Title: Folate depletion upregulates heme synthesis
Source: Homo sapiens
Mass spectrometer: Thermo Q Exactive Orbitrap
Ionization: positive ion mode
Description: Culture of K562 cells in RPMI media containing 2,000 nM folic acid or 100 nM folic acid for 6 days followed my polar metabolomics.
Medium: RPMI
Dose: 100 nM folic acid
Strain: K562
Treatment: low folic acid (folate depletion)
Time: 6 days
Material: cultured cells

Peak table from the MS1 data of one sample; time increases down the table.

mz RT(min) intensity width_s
156.029 4.77 7.0e5 26
352.151 4.77 5.9e5 13
166.094 4.77 3.1e5 9
206.049 4.77 2.5e5 19
230.114 4.77 2.2e5 24
297.070 4.77 1.8e5 41
171.103 4.77 1.4e5 13
234.185 4.77 1.3e5 11
241.071 4.77 1.3e5 50
304.103 4.77 1.1e5 11
813.684 4.77 1.0e5 17
287.124 4.81 8.5e5 19
191.067 4.81 7.7e5 17
149.060 4.81 7.5e5 15
131.049 4.81 6.0e5 15
309.106 4.81 3.2e5 15
111.081 4.81 2.8e5 17
107.049 4.81 2.8e5 13
202.085 4.81 2.6e5 37
203.067 4.81 2.4e5 28
180.066 4.81 2.1e5 24
243.062 4.81 2.1e5 30
229.046 4.81 2.1e5 19
283.092 4.81 1.9e5 52
291.071 4.81 1.9e5 22
329.115 4.81 1.7e5 9
190.086 4.81 1.6e5 11
410.175 4.81 1.4e5 9
226.082 4.81 1.3e5 24
361.075 4.81 1.2e5 26
91.054 4.81 1.1e5 9
325.103 4.81 1.0e5 11
275.088 4.85 8.6e5 30
175.110 4.85 5.8e5 17
206.103 4.85 5.3e5 22
128.102 4.85 4.8e5 15
118.065 4.85 3.9e5 15
259.056 4.85 3.5e5 28
166.079 4.85 3.3e5 11
269.113 4.85 2.6e5 24
212.104 4.85 2.4e5 41
350.108 4.85 2.2e5 24
154.098 4.85 2.0e5 15
327.102 4.85 1.9e5 24
176.056 4.85 1.7e5 22
121.078 4.85 1.6e5 13
303.082 4.85 1.5e5 33
117.070 4.85 1.5e5 43
140.080 4.85 1.1e5 9
100.039 4.85 9.2e4 9
127.050 4.88 9.5e5 26
120.083 4.88 5.9e5 11
216.087 4.88 5.3e5 97
179.045 4.88 1.9e5 15
356.182 4.88 1.3e5 15
195.077 4.88 1.1e5 15
420.333 4.88 1.0e5 17
198.040 4.88 1.0e5 20
134.081 4.92 4.0e5 13
365.096 4.92 2.7e5 20
224.103 4.92 1.8e5 28
176.092 4.92 1.7e5 15
292.103 4.92 1.5e5 17
214.180 4.92 1.4e5 17
257.113 4.92 1.2e5 15
179.107 4.92 1.1e5 9
326.098 4.95 1.3e6 24
143.045 4.95 1.2e6 20
365.083 4.95 5.6e5 26
222.061 4.95 5.3e5 26
255.050 4.95 4.6e5 17
194.045 4.95 3.6e5 50
178.050 4.95 3.5e5 20
366.140 4.95 3.5e5 24
264.108 4.95 2.3e5 37
231.061 4.95 1.9e5 30
201.040 4.95 1.9e5 24
240.051 4.95 1.6e5 59
293.135 4.95 1.4e5 9
244.043 4.95 1.4e5 24
310.056 4.95 1.4e5 17
109.040 4.95 1.2e5 13
394.098 4.95 1.2e5 22
416.082 4.95 1.1e5 17
165.042 4.95 1.1e5 24
266.064 4.95 1.1e5 24
89.107 4.95 9.3e4 15
238.092 4.99 8.3e5 30
290.087 4.99 7.8e5 69
196.061 4.99 5.9e5 24
266.025 4.99 4.6e5 26
305.098 4.99 3.8e5 100
114.066 4.99 2.7e5 15
259.045 4.99 2.2e5 20
183.040 4.99 2.1e5 35
304.139 4.99 1.6e5 35
347.109 4.99 1.2e5 43
285.108 4.99 1.1e5 15
210.064 4.99 1.1e5 24
266.087 4.99 9.9e4 15
